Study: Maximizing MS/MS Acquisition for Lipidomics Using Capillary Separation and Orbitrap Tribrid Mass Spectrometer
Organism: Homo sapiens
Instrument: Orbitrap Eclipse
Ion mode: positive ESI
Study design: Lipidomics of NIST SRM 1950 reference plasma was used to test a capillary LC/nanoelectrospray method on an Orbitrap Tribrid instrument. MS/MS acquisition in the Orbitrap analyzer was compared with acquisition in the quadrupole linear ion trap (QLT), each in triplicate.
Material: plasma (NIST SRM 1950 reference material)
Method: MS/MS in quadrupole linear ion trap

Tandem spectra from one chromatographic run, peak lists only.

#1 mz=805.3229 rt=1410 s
strong (>30%): 146.9491 184.0831 622.5370 746.5640
medium (5-30%): 600.6520 621.5140
weak (<5%): 71.0191 87.0721 95.0840 147.9510 185.0441 266.3010 292.3370 310.3191 465.2600 466.2600 599.6071 745.5850 788.3140

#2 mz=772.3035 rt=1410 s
strong (>30%): 183.9870 490.0550 490.9830 534.0010 535.0340
medium (5-30%): 68.9601 70.9331 74.0310 83.0520 84.9940 97.0500 98.0800 111.0360 149.1260 185.0340 221.0840 225.0090 239.1640 295.1680 491.4580 729.3220
weak (<5%): 70.0030 112.0410 126.1040 167.0251 168.1510 170.0230 222.2110 240.1071 294.2371 296.1730 299.0450 300.2790 370.2200 511.9201 605.1151

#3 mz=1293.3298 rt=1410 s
strong (>30%): 268.1650 294.1620 489.9940 772.3330
medium (5-30%): 125.9440 168.1091 223.9210 238.2330 441.2420 490.4751 522.0140 533.5470 534.0130 534.3390 590.1690 674.1800 688.1870 754.3300 771.9290 1215.4851
weak (<5%): 110.9670 153.8150 182.1790 295.3230 323.9370 618.1270 653.3420 666.8330 700.3300 716.3130 728.0880 728.8080 735.8590 794.1071 846.2961 941.9660

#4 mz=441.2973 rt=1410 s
strong (>30%): 99.0740 441.2990
medium (5-30%): 159.0840 181.0180 352.0920 381.3451
weak (<5%): 54.8960 56.9720 67.0100 69.0891 71.0100 83.0080 85.0541 95.0680 97.1290 109.0570 111.1160 120.9660 123.1250 124.9980 127.0380 133.1161 134.9591 148.9910 153.0570 171.0761 185.1350 199.1480 203.0811 217.1420 247.1120 265.1880 315.1870 341.1161 385.1970 423.2960

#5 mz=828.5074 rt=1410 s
strong (>30%): 645.5360
medium (5-30%): 86.0451 146.9691 184.0941 623.6110 769.5521
weak (<5%): 70.9980 81.0321 95.1090 286.2061 337.2191 339.3550 487.3640

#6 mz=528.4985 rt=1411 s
strong (>30%): 102.1311 104.0691 184.1000
medium (5-30%): 472.3060 510.3200
weak (<5%): 56.9961 58.9550 68.9481 73.9970 80.8990 88.9430 104.9690 111.0250 132.9800 137.1230 163.1580 185.0280 219.0051 228.1170 239.1820 240.0500 284.3060 304.1890 311.3061 328.0970 345.2530 377.3070 387.3021 400.0621 416.2601 439.1500 457.4041 469.3250 472.7720 475.3090 511.5230

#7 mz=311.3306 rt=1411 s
strong (>30%): 56.9860 71.0260 97.0660 221.0440 222.0390 226.0161 239.1391 240.0901 249.1450 267.2700
medium (5-30%): 55.0520 58.9520 69.0871 70.0270 73.0681 83.1130 88.0501 91.0181 96.0580 100.9570 109.0031 118.8960 121.0061 123.0710 133.1020 135.0911 147.1070 149.0601 161.0190 164.9720 175.1670 193.1200 225.0550 230.9740 266.8980 295.1081

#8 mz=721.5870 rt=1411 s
strong (>30%): 184.0320
medium (5-30%): 184.9080 185.2311 337.1930
weak (<5%): 66.9140 81.0650 84.9940 86.0920 95.0441 133.0561 134.9441 147.0000 159.0931 165.1181 177.1320 185.9910 199.1281 201.1710 255.1270 335.1520 367.3340 368.2910 388.1111 423.2241 510.2890 515.6830 550.1730 563.9631 573.7860 581.4600 598.4920 661.4630 663.3780 683.1370 704.7180 713.4951

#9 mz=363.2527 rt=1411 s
strong (>30%): 148.9710 251.0250
medium (5-30%): 68.9800 81.1101 83.0330 89.0840 95.0451 97.0921 111.0340 143.1640 202.1360 216.1611 307.0730 345.2330
weak (<5%): 57.9511 71.0250 99.0941 106.9821 133.0450 135.0820 138.9260 145.0781 147.1660 155.1991 159.1170 163.0031 175.0310 187.1070 192.9960 194.8741 200.0220 203.2321 209.1860 227.1611 313.1561 321.3631

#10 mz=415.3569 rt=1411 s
strong (>30%): 119.0891 120.0730
medium (5-30%): 151.0240 151.9951 177.0641 216.1280
weak (<5%): 57.0590 68.9971 71.0140 72.9800 74.0021 85.0900 91.1170 99.0820 111.0100 123.0930 129.0360 133.1051 135.1420 136.1340 142.0431 147.0860 163.0781 178.1110 191.1040 192.1230 202.1330 205.1440 206.0870 219.1020 255.1710 262.2881 273.2661 345.0210 345.9991 360.0901

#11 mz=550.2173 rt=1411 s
strong (>30%): 356.7760 384.7720 426.7470 468.8590
medium (5-30%): 109.0450 149.0611 167.0251 221.0220 222.1071 223.0450 224.1510 224.9850 226.0760 227.1021 228.0380 239.1451 239.8510 240.1990 240.9991 296.3050 298.1790 299.1010 300.1120 300.9800 301.9210 313.2550 370.2791 371.1991 372.0781 497.3900 510.9140
weak (<5%): 151.0330 226.7930 297.1810 356.0530 535.2781

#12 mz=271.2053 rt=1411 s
strong (>30%): 54.9820 57.0170 83.1050 85.0860 87.9660 95.0720 99.0490 109.0250 123.1400 130.0580 142.0030 145.0201 147.0800 149.0471 159.0770 215.2470 228.9371
medium (5-30%): 66.9861 69.0380 70.9440 80.9990 93.0561 103.0731 131.0540 137.0210 155.1510 162.9720 169.1650 171.1370 173.0880 189.1251 197.1010 201.2020 211.1570 213.1300 253.0630

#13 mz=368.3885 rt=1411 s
strong (>30%): 100.9950 102.0881 311.2340
medium (5-30%): 56.9331 58.9560 83.0630 84.0880 197.0871 198.1120 350.1480 353.3280 354.6521
weak (<5%): 69.9160 85.0050 86.9630 88.0680 95.1121 110.9791 117.0611 133.0900 142.0860 146.1400 158.1550 158.9460 173.9251 178.9660 223.2321 258.2640 270.0670 294.0441 297.0160 306.2581 312.0591 332.3000 333.0950 353.0120

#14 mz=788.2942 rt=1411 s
strong (>30%): 184.0800 292.2800 310.2891
medium (5-30%): 69.0790 81.1121 83.1021 98.1301 152.1171 166.0871 180.1331 265.2840 267.3110 490.0760 534.0291
weak (<5%): 71.0801 112.1180 114.0760 126.1200 138.1430 140.1120 151.0981 154.1530 165.1360 168.1620 194.2090 208.1640 222.1971 239.2431 247.2950 249.2451 253.2970 255.2560 275.2701 284.3411 291.8281 521.9921

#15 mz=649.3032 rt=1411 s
strong (>30%): 632.3391
medium (5-30%): 286.2860
weak (<5%): 80.9660 184.0611 407.9840 537.3030

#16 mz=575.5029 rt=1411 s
strong (>30%): 575.5090
medium (5-30%): 67.0080 81.0610 95.0450 123.1210
weak (<5%): 68.9790 85.0800 93.0491 96.1030 99.0281 105.1030 107.1340 111.0130 119.0150 121.0960 122.1060 125.0090 132.9961 135.0430 137.0930 149.0650 151.0510 161.0590 162.9921 165.1070 174.9700 177.1700 188.9851 245.0131 247.1520 263.2630 264.1870 295.0770 351.0361 557.3430 557.8060

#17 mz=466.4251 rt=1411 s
strong (>30%): 368.3951
medium (5-30%): 126.1040 144.0710 311.3361
weak (<5%): 88.0470 102.1351 123.1600 328.2750

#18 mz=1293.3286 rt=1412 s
strong (>30%): 295.1700 491.0540 534.0970 534.8591 595.5390 772.3380 773.2870
medium (5-30%): 97.9910 111.0310 126.0770 147.1110 185.1190 210.8830 294.3300 294.7520 337.2720 377.0190 423.2770 489.9050 490.3750 514.6770 535.3661 541.5970 574.9350 577.2700 578.8730 584.8620 645.2900 646.1600 647.0950 720.1511 728.2700 787.8790 805.8600 837.0200 1234.3521

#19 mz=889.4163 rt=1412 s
strong (>30%): 621.5710 745.5441 804.6030
medium (5-30%): 86.0540 100.0230 146.9870 268.1280 599.5291 622.1270
weak (<5%): 82.9450 91.1070 103.9880 109.1130 119.0560 123.1100 129.1740 184.0910 225.2370 267.2650 287.8480 336.0940 359.1430 399.9720 401.2180 502.2610 559.5580 571.5460 599.9991 620.8981 629.5811 700.3270 745.0920 770.6080 829.7610 830.5280 850.6100

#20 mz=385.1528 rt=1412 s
strong (>30%): 223.0500 225.0571 226.9100 240.9480 331.1830
medium (5-30%): 56.9970 72.9940 75.0721 83.0880 91.0850 95.0110 99.0371 149.0521 151.0450 167.0650 168.9930 174.9010 217.8620 220.9460 226.0700 229.0510 239.0240 240.1350 245.9880 275.2330 283.0930 295.1820 297.1650 298.1301 298.9390 300.8400 301.2680 314.9160 358.8380 359.1880 369.1400

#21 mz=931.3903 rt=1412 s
strong (>30%): 106.9030 141.8670 142.1830 178.9841 183.9771 216.9420 286.9481 298.8151 307.1091 379.6540 398.9750 459.8600 474.1450 493.4370 494.4861 541.3690 557.6900 562.3960 570.3420 622.4951 651.3170 841.6921 873.6090
medium (5-30%): 124.8790 177.1190 263.0171 280.1460 359.0790 365.2320 425.4160 589.9400 626.5700 632.0060 702.7180 843.7830 875.6540

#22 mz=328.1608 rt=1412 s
strong (>30%): 221.0461 238.9500 328.1640
medium (5-30%): 57.0150 73.0021 82.9690 90.9810 98.8910 111.1160 202.1101 224.9540 227.0420 233.0870 234.0950 252.0841 310.2290
weak (<5%): 68.9580 71.1030 73.9991 81.0481 85.0230 95.1080 97.0800 102.0751 109.0770 126.0071 127.1360 135.1140 170.1531 175.1190 209.1270 227.9170 229.0890 238.2400 243.8191 251.0930

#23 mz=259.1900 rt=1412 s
strong (>30%): 54.9170 56.8950 94.9970 98.9400 100.9940 105.0901 107.1040 111.0250 121.0690 128.9800 146.9780 149.0050 175.0900 185.0920 203.0921 217.0890 241.0131
medium (5-30%): 69.0361 70.9770 80.9831 82.9951 88.9641 97.0880 119.0410 122.8570 125.0910 133.0770 159.0920 161.0991 163.1740 169.1131 177.1170 213.1101 214.9170 229.0021 231.0991

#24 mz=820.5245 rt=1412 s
strong (>30%): 184.1250
medium (5-30%): 86.0120 162.9420 185.0961 638.4680 762.5780
weak (<5%): 94.9591 110.9870 125.0260 362.0020 489.9980 600.5860 621.4580 637.3730 638.8840 697.3810 761.6400 762.9951 767.6171 772.4070

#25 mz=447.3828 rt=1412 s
strong (>30%): 149.0280
medium (5-30%): 56.9380 71.0331 72.9640 91.0940 99.0240 165.0121 167.0040 360.8351 429.3980
weak (<5%): 69.0090 75.0000 81.0761 83.1050 93.0230 95.0081 100.0100 111.1341 133.0781 135.0330 139.0920 151.0450 163.0161 167.8971 169.0561 176.9810 181.1280 203.1380 205.1420 223.0110 224.9760 342.9080 345.0630 359.0750 361.3841 430.9680

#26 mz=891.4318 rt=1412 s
strong (>30%): 102.1120
medium (5-30%): 85.9530 103.9540 105.0110 128.0610 146.9791 184.0641 190.8821 272.1470 293.0271 328.3300 353.2460 358.9210 418.2740 421.1480 479.0550 504.1820 513.2650 525.4700 532.4580 568.4460 569.6740 570.3690 575.0660 589.6940 601.7300 622.3271 622.9850 623.5320 736.7340 746.5260 747.5300 806.2751 806.7380 827.2190 845.7170

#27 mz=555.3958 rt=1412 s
strong (>30%): 443.2550 444.3320 500.4051
medium (5-30%): 83.0390 88.0430 89.0451 97.1241 111.0780 133.0180 222.8610 283.1041 284.2671 300.7920 303.1530 311.3410 314.3490 327.3200 357.0040 371.1671 387.1450 388.3591 485.4220 499.3801 501.0810 538.3600
weak (<5%): 68.9850 70.9490 81.0280 104.0061 127.1381 149.9511 151.0391 225.0421 265.2900 424.3830 482.5790

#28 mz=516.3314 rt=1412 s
strong (>30%): 119.0541 355.2780
medium (5-30%): 74.0220 85.0840 95.1081 127.0810 155.1801 215.1450 302.8670 327.3040 373.2680 387.7391 403.2500 404.2690 404.7550 443.0441 459.2870 460.3310 498.2810 499.1520
weak (<5%): 57.0440 68.9310 70.9791 89.0980 109.1481 121.1520 147.1830 151.9930 164.9751 184.1971 347.3100 411.4250 456.6571 457.6530 480.4640 488.3791

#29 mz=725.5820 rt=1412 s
strong (>30%): 184.0540
medium (5-30%): 86.0691 185.0771 542.5560 666.5270
weak (<5%): 104.0940 125.0420 146.8970 520.4790

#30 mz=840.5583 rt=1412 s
strong (>30%): 184.0081 563.5811
medium (5-30%): 81.0751 86.0620 146.8470 450.2281 657.3881 781.3661 781.6760
weak (<5%): 93.0780 95.0540 97.0850 102.0831 104.0141 125.0831 174.8461 268.0551 305.8611 371.1270 427.2121 449.2621 482.0060 498.3450 504.3650 510.0080 513.3610 514.3460 526.3890 529.9380 584.3820 621.3391 622.5020 636.5580 656.4720 679.3621 780.4940

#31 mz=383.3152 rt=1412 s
strong (>30%): 57.0310 68.9390 71.0201 82.9370 85.1110 97.0800 109.0550 122.9530 197.0540 213.1261
medium (5-30%): 54.9360 98.1071 99.1080 111.0970 113.0240 121.1130 136.8310 137.1630 147.0271 149.0361 151.1360 156.9900 159.0320 163.0251 174.9370 217.1320 243.0270 249.1630 267.2510 271.0330 273.1461 285.2870 309.1940 326.9980 327.3820 365.2171

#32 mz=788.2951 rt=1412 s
strong (>30%): 184.0421 292.2451 293.2361 310.2451 311.2560
medium (5-30%): 69.0280 81.1031 82.0770 83.1161 86.0400 96.0851 97.1350 98.1270 109.1070 110.0871 111.0851 112.0660 123.1330 124.0850 126.0600 138.1190 152.0440 166.0850 180.1940 184.9990 266.2560 267.3280 268.2711 490.0530 491.0360
weak (<5%): 85.0650 114.0650 125.0340 140.0840 153.0920 533.9980

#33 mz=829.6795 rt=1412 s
strong (>30%): 184.0961 646.5750
medium (5-30%): 86.1151 146.9301 569.6180 624.5231 645.6010 770.5551
weak (<5%): 71.0401 81.0980 95.1330 185.1510 339.3071 769.4821 770.1431

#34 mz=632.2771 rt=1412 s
strong (>30%): 286.2510 287.2870
medium (5-30%): 62.0070 424.8961
weak (<5%): 68.9141 71.0461 73.9061 83.0020 85.0750 95.0760 104.1030 109.0560 184.0281 201.9850 287.7641 351.1551 354.7400 363.3520 369.6981 382.8840 397.8661 407.9561 408.7991 426.3400 432.7240 440.0811 454.8770 466.6951 508.8260 509.1680 509.6580 523.7791 533.3030 538.2340 551.0190 615.5970

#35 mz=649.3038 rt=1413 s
strong (>30%): 633.2640
medium (5-30%): 184.0770 286.3360 287.2420
weak (<5%): 66.9630 95.1300 120.1430 137.0480 145.0370 184.8020 192.1790 255.7950 353.9630 355.0970 363.9620 397.6790 423.7510 430.1820 451.2210 465.9110 475.1011 529.8940 591.1510 632.2831 632.8270 634.0001

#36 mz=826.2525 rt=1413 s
strong (>30%): 184.0811 643.5190
medium (5-30%): 86.0510 184.9230 767.4900
weak (<5%): 81.0540 96.9650 107.0360 125.1011 146.9190 158.0901 185.8660 209.1200 280.2421 335.1120 337.3880 365.9740 385.2890 410.2801 468.3590 477.2941 502.1900 513.2240 513.8251 549.4630 550.2700 563.2500 590.1510 629.4850 642.4010 655.4430 719.7830 767.9581 786.9120 808.0381 809.6421

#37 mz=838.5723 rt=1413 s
strong (>30%): 86.0920 146.9531 184.0840 655.5920 656.0980 779.4830
medium (5-30%): 81.0561 109.1181 185.0261 186.0901 283.3160 305.9980 306.9771 478.4151 500.1490 595.5290 633.6170 637.0131 654.5430 778.3820 778.6901 780.0511 780.3630
weak (<5%): 97.0771 345.0271 363.1821 476.2670 481.4441 504.3781 530.2240 554.4620 563.6830 710.4760 719.3351 719.6960 821.5150

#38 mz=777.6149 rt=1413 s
strong (>30%): 184.0350
medium (5-30%): 86.1140 185.0570 593.6061 594.4630 608.0311 636.5510 718.3730
weak (<5%): 87.0200 95.0360 97.0500 104.1191 123.0660 125.0471 146.9660 207.9700 239.0370 298.9720 300.1251 385.8111 386.7071 428.7320 470.7671 501.7970 512.7551 522.0171 545.2020 552.9750 581.0170 592.4160 595.0720 596.4871 717.9050 718.7230 759.4570 760.3710

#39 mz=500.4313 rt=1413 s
strong (>30%): 73.9840 444.2591
medium (5-30%): 70.9690 86.0430 203.1491 313.9570 314.2680 388.2790 441.3070
weak (<5%): 84.0170 97.0370 107.8670 117.1350 124.9540 133.1121 136.9390 139.0650 149.1440 162.8771 186.8740 214.8750 233.2440 306.3290 325.1490 359.2901 383.3960 387.1831 411.2800 440.2851 441.6971 442.9700 443.5410 447.2880 454.3830 482.2090 483.3091

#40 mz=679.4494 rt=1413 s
strong (>30%): 511.2990 555.4431 567.3670 623.4351
medium (5-30%): 184.0890 185.0731 455.1740 515.4971 538.5320 623.9720 661.5170
weak (<5%): 89.0291 119.0900 121.0901 124.8951 147.1290 186.0610 209.1151 309.2471 313.2090 326.3680 339.1090 360.3350 361.1021 452.3180 459.1941 511.8810 533.4040 539.2190 552.6151 554.4941 561.2810 605.4700 607.6760 645.8450 661.8950
